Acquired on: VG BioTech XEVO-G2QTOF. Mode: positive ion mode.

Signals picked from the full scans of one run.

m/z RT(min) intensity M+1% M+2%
371.113 3.12 3.1e2 - -
762.093 3.12 2.9e2 - -
693.200 3.12 3.5e2 - -
736.164 3.13 3.8e2 - -
337.094 3.13 4.7e2 - -
365.063 3.15 4.7e2 - -
217.155 3.15 4.0e2 - -
710.203 3.16 5.0e2 - -
459.131 3.16 3.3e2 - -
449.109 3.16 2.9e2 - -
578.251 3.16 3.4e2 52 -
354.088 3.16 3.2e2 - -
517.139 3.16 3.6e2 - -
597.177 3.16 3.6e2 - -
757.215 3.16 3.4e2 - -
181.050 3.16 3.9e2 - -
535.147 3.17 3.2e2 - -
325.068 3.17 3.1e2 - -
219.098 3.18 5.7e2 - -
354.095 3.18 4.1e2 - -
158.958 3.19 6.8e2 - -
127.075 3.20 3.0e2 - -
535.148 3.20 3.4e2 - -
158.003 3.20 6.9e2 - -
484.206 3.21 3.7e2 - -
128.949 3.22 3.5e2 - -
130.965 3.23 4.9e2 - -
356.100 3.23 3.1e2 - -
164.042 3.24 5.5e2 - -
387.202 3.24 4.6e2 - -
110.020 3.24 4.5e2 - -
169.978 3.24 3.6e2 - -
128.951 3.24 3.8e2 - -
709.192 3.24 4.8e2 - -
709.204 3.25 4.5e2 - -
141.958 3.25 3.0e2 - -
709.216 3.26 4.2e2 - -
517.139 3.26 3.3e2 - -
420.186 3.26 6.8e2 - -
441.120 3.26 6.7e2 - -
517.131 3.26 3.2e2 - -
709.196 3.27 6.3e2 42 -
225.146 3.28 3.8e2 - -
217.151 3.28 4.7e2 - -
325.140 3.28 7.8e2 - -
478.151 3.29 7.8e2 49 -
517.134 3.29 3.5e2 - -
423.177 3.30 6.8e2 - -
147.044 3.30 4.0e2 - -
169.978 3.30 3.4e2 - -
294.115 3.30 2.9e2 - -
709.188 3.30 4.0e2 - -
206.081 3.30 3.1e2 - -
478.647 3.31 3.1e2 - -
182.080 3.31 5.5e2 - -
405.166 3.31 4.5e2 - -
595.165 3.31 5.8e2 - -
294.121 3.31 3.0e2 - -
186.953 3.31 2.9e2 - -
595.169 3.32 7.4e2 - -
128.950 3.33 3.0e2 - -
225.075 3.33 7.7e2 - -
595.181 3.34 3.3e2 - -
707.177 3.34 2.9e2 - -
169.976 3.34 3.8e2 - -
111.019 3.35 4.2e2 - -
128.947 3.35 3.5e2 - -
130.965 3.35 4.3e2 - -
175.151 3.35 3.2e2 - -
158.002 3.35 6.4e2 - -
578.263 3.35 3.6e2 - -
130.008 3.36 3.9e2 - -
709.184 3.36 3.2e2 - -
173.130 3.36 3.9e2 - -
193.073 3.37 4.7e2 - -
400.168 3.37 4.4e2 - -
165.045 3.37 3.3e2 - -
175.147 3.38 5.9e2 - -
212.165 3.38 5.2e2 22 -
647.201 3.38 3.0e2 - -
543.129 3.38 3.0e2 - -
559.114 3.39 6.7e2 41 -
180.034 3.39 4.3e2 - -
761.101 3.39 3.3e2 - -
145.028 3.39 5.9e2 - -
165.043 3.39 5.5e2 - -
267.114 3.39 3.5e2 - -
200.131 3.39 3.2e2 - -
379.056 3.39 2.9e2 - -
175.058 3.39 5.6e2 - -
372.126 3.39 5.0e2 40 -
763.121 3.39 3.0e2 - -
191.141 3.39 5.2e2 - -
762.098 3.39 4.5e2 - -
129.054 3.39 4.5e2 - -
1116.198 3.39 4.3e2 64 -
408.009 3.39 4.0e2 28 -
559.608 3.39 3.9e2 72 -
517.128 3.39 3.3e2 - -
200.124 3.40 3.7e2 - -
173.132 3.40 3.5e2 - -
227.164 3.40 5.2e2 - -
371.111 3.40 3.7e2 - -
1116.213 3.40 3.2e2 - -
148.060 3.40 3.0e2 - -
470.151 3.40 6.1e2 52 -
157.049 3.40 5.9e2 - -
210.155 3.40 3.8e2 - -
212.160 3.40 3.2e2 - -
763.099 3.40 3.1e2 - -
167.142 3.40 3.3e2 - -
111.045 3.40 3.0e2 - -
356.114 3.40 6.5e2 - -
761.091 3.40 4.3e2 - -
450.038 3.40 3.3e2 - -
394.062 3.40 7.4e2 - -
139.039 3.40 5.3e2 - -
761.115 3.40 3.2e2 - -
200.130 3.41 3.0e2 - -
408.007 3.41 3.0e2 - -
173.130 3.41 3.3e2 - -
139.036 3.41 3.1e2 - -
356.106 3.42 6.0e2 - -
470.157 3.42 6.0e2 - -
158.002 3.42 4.4e2 - -
151.114 3.43 3.1e2 - -
207.064 3.44 5.6e2 - -
158.963 3.44 6.3e2 - -
140.107 3.44 3.6e2 - -
128.950 3.45 4.2e2 - -
175.076 3.45 3.1e2 - -
177.054 3.45 5.8e2 - -
342.140 3.45 3.3e2 - -
432.272 3.45 2.9e2 - -
111.019 3.46 4.4e2 - -
440.120 3.46 5.0e2 - -
369.196 3.46 2.9e2 - -
325.070 3.46 4.6e2 - -
158.004 3.46 4.3e2 - -
242.165 3.46 3.2e2 - -
611.155 3.47 4.3e2 31 -
440.113 3.47 4.0e2 - -
388.206 3.47 3.0e2 - -
147.116 3.47 4.3e2 - -
209.155 3.47 6.4e2 - -
369.191 3.47 4.5e2 - -
123.079 3.47 4.2e2 - -
355.103 3.47 3.9e2 - -
113.058 3.47 3.4e2 - -
130.009 3.47 3.2e2 - -
165.126 3.48 4.8e2 - -
190.134 3.48 2.9e2 - -
179.141 3.48 4.4e2 - -
151.148 3.48 3.1e2 - -
191.142 3.48 3.9e2 - -
119.085 3.48 3.7e2 - -
95.085 3.48 6.4e2 - -
165.124 3.48 4.4e2 - -
430.234 3.48 4.7e2 - -
130.965 3.48 3.8e2 - -
209.150 3.49 7.8e2 - -
209.153 3.49 7.4e2 - -
440.112 3.50 4.8e2 - -
499.190 3.50 4.3e2 - -
355.098 3.50 3.4e2 19 -
426.166 3.50 3.1e2 - -
227.153 3.50 3.2e2 - -
595.163 3.50 4.9e2 - -
387.195 3.51 4.2e2 - -
499.198 3.51 3.0e2 - -
163.114 3.51 2.9e2 - -
371.147 3.52 3.2e2 - -
340.113 3.52 4.4e2 - -
130.010 3.52 3.3e2 - -
148.047 3.52 7.3e2 - -
377.061 3.52 7.3e2 - -
645.150 3.52 5.2e2 - -
355.105 3.52 3.8e2 - -
158.000 3.53 4.4e2 - -
340.107 3.53 3.3e2 - -
111.022 3.53 3.3e2 - -
240.161 3.54 4.1e2 - -
645.140 3.54 5.6e2 25 -
128.951 3.54 3.8e2 - -
359.173 3.54 3.9e2 - -
158.002 3.54 5.1e2 - -
237.182 3.55 3.9e2 - -
709.195 3.55 3.0e2 - -
645.146 3.55 4.2e2 - -
233.088 3.56 3.3e2 - -
130.008 3.56 3.4e2 - -
169.977 3.56 3.2e2 - -
191.141 3.56 3.4e2 - -
421.144 3.56 3.0e2 - -
175.147 3.56 4.4e2 - -
421.156 3.56 3.5e2 - -
627.161 3.57 3.5e2 - -
186.956 3.57 3.3e2 - -
173.131 3.58 3.9e2 - -
355.100 3.58 3.7e2 - -
130.011 3.58 3.1e2 - -
158.002 3.58 7.3e2 - -
130.966 3.58 4.2e2 - -
345.128 3.58 4.2e2 - -
147.046 3.58 5.0e2 - -
110.019 3.58 3.9e2 - -
182.984 3.58 3.3e2 - -
169.974 3.58 3.1e2 - -
563.177 3.58 3.1e2 - -
128.946 3.59 3.0e2 - -
421.152 3.59 3.0e2 - -
130.007 3.60 3.1e2 - -
157.999 3.60 4.2e2 - -
224.169 3.60 3.7e2 - -
345.127 3.60 3.2e2 - -
401.160 3.60 5.2e2 - -
803.203 3.60 2.9e2 - -
224.159 3.61 3.6e2 - -
224.166 3.61 6.8e2 - -
225.148 3.61 2.9e2 - -
111.021 3.62 4.2e2 - -
169.976 3.62 3.2e2 - -
224.164 3.63 6.4e2 - -
933.234 3.63 7.2e2 - -
210.148 3.67 5.2e2 - -
391.078 3.67 4.5e2 - -
169.979 3.67 4.0e2 - -
130.966 3.68 4.6e2 - -
449.113 3.68 3.4e2 - -
169.975 3.68 3.2e2 - -
465.107 3.69 7.6e2 29 -
110.020 3.69 4.4e2 - -
407.075 3.69 3.1e2 - -
235.178 3.69 5.4e2 - -
369.121 3.69 7.4e2 21 -
130.005 3.69 3.4e2 - -
209.155 3.69 3.1e2 - -
235.181 3.69 3.4e2 - -
128.950 3.70 3.5e2 - -
207.138 3.70 5.8e2 - -
219.150 3.70 3.5e2 - -
369.114 3.71 4.8e2 - -
934.263 3.71 4.4e2 - -
391.078 3.73 4.8e2 - -
611.176 3.73 4.6e2 42 -
527.611 3.73 3.2e2 - -
919.245 3.73 6.6e2 - -
186.956 3.74 2.9e2 - -
391.084 3.74 3.1e2 - -
169.978 3.74 2.9e2 - -
933.268 3.74 4.1e2 - -
182.984 3.75 3.1e2 - -
506.101 3.75 2.9e2 - -
612.163 3.75 3.2e2 - -
465.109 3.76 5.1e2 - -
365.134 3.76 4.0e2 - -
465.103 3.76 5.8e2 - -
110.021 3.76 2.9e2 - -
517.126 3.76 4.6e2 - -
157.999 3.76 3.9e2 - -
517.143 3.77 5.4e2 - -
189.128 3.77 3.6e2 - -
339.105 3.77 3.3e2 - -
932.240 3.77 6.5e2 - -
412.213 3.77 3.4e2 - -
207.138 3.78 7.5e2 - -
189.121 3.78 3.5e2 - -
339.110 3.78 7.9e2 - -
433.144 3.78 3.7e2 - -
128.950 3.78 3.4e2 - -
425.161 3.78 3.3e2 29 -
365.138 3.79 3.0e2 - -
137.096 3.79 6.7e2 - -
163.037 3.79 5.7e2 - -
572.269 3.79 3.6e2 30 -
165.054 3.80 6.3e2 - -
359.171 3.80 4.5e2 - -
932.247 3.81 3.3e2 - -
916.276 3.81 7.5e2 - -
918.234 3.81 4.3e2 - -
650.221 3.81 5.8e2 - -
533.250 3.82 2.9e2 - -
359.169 3.82 7.0e2 - -
917.273 3.83 4.4e2 - -
917.243 3.83 6.0e2 - -
650.212 3.83 5.7e2 - -
371.201 3.83 3.3e2 - -
128.951 3.83 3.3e2 - -
371.210 3.83 5.0e2 - -
209.151 3.84 6.1e2 - -
650.243 3.84 3.8e2 - -
169.977 3.84 3.4e2 - -
377.067 3.84 3.1e2 - -
225.168 3.84 4.9e2 - -
186.953 3.84 3.9e2 - -
130.009 3.84 3.9e2 - -
917.259 3.85 5.2e2 - -
163.038 3.85 6.6e2 - -
365.134 3.85 5.7e2 - -
209.156 3.85 5.2e2 - -
622.269 3.85 3.8e2 - -
649.224 3.85 3.2e2 - -
572.273 3.86 5.6e2 - -
284.128 3.86 7.8e2 - -
649.198 3.86 3.9e2 - -
325.069 3.87 3.7e2 - -
517.133 3.87 6.4e2 - -
284.125 3.87 3.3e2 - -
226.153 3.87 5.5e2 - -
387.199 3.88 5.1e2 19 -
110.019 3.88 4.0e2 - -
303.049 3.88 3.5e2 - -
186.956 3.88 3.2e2 - -
189.127 3.88 4.5e2 - -
425.159 3.88 3.9e2 - -
130.966 3.88 3.2e2 - -
169.974 3.88 3.0e2 - -
572.265 3.89 4.4e2 - -
633.225 3.89 3.5e2 - -
169.981 3.89 3.3e2 - -
110.021 3.89 3.3e2 - -
633.218 3.89 4.0e2 - -
123.080 3.89 4.9e2 - -
343.083 3.89 5.0e2 - -
627.180 3.90 5.0e2 - -
429.168 3.90 3.3e2 - -
572.272 3.90 3.0e2 - -
449.107 3.90 5.2e2 29 -
535.132 3.90 3.2e2 - -
535.144 3.91 4.3e2 - -
628.176 3.91 3.8e2 - -
343.080 3.91 4.3e2 - -
627.195 3.92 4.5e2 - -
613.176 3.92 7.4e2 - -
916.249 3.92 3.8e2 - -
581.160 3.92 3.6e2 - -
632.218 3.92 6.9e2 - -
449.106 3.92 6.3e2 - -
301.033 3.92 4.0e2 - -
169.977 3.92 3.6e2 - -
563.155 3.92 4.1e2 - -
628.183 3.93 4.1e2 - -
130.967 3.93 2.9e2 - -
648.198 3.93 3.3e2 - -
632.207 3.93 3.1e2 37 -
429.172 3.93 4.0e2 - -
225.150 3.94 3.4e2 - -
363.140 3.94 4.7e2 - -
371.208 3.94 5.3e2 - -
315.141 3.94 3.1e2 - -
192.150 3.95 5.1e2 - -
128.950 3.95 3.6e2 - -
186.958 3.95 3.1e2 - -
533.258 3.95 4.6e2 - -
192.147 3.95 3.2e2 - -
627.195 3.95 3.4e2 - -
163.133 3.96 6.4e2 - -
253.143 3.96 3.3e2 - -
137.095 3.97 4.3e2 - -
612.178 3.97 3.4e2 - -
632.211 3.97 3.2e2 - -
111.019 3.98 5.7e2 - -
207.138 3.98 4.8e2 - -
289.171 3.98 3.0e2 - -
227.165 3.98 3.2e2 - -
611.179 3.99 4.8e2 - -
387.202 3.99 4.1e2 - -
371.205 3.99 4.3e2 - -
345.150 4.00 3.4e2 - -
130.967 4.00 4.2e2 - -
343.081 4.00 4.9e2 - -
206.080 4.00 3.4e2 - -
128.950 4.00 3.3e2 - -
611.173 4.00 2.9e2 - -
111.022 4.01 4.1e2 - -
130.965 4.01 4.2e2 - -
158.003 4.01 7.2e2 - -
582.155 4.01 4.6e2 - -
130.963 4.02 3.2e2 - -
112.017 4.02 3.2e2 - -
163.038 4.03 4.4e2 - -
130.006 4.03 3.8e2 - -
169.977 4.04 3.6e2 - -
181.122 4.05 2.9e2 - -
128.948 4.05 3.4e2 - -
186.955 4.05 2.9e2 - -
209.152 4.06 4.0e2 - -
301.038 4.07 5.8e2 - -
264.549 4.07 3.0e2 - -
518.003 4.07 4.0e2 - -
272.542 4.07 4.6e2 - -
518.020 4.07 3.7e2 - -
302.038 4.08 5.0e2 - -
302.042 4.08 5.9e2 - -
289.069 4.08 5.2e2 - -
133.104 4.09 2.9e2 - -
504.060 4.09 2.9e2 - -
913.200 4.09 3.5e2 - -
191.136 4.10 3.1e2 - -
137.094 4.10 3.0e2 - -
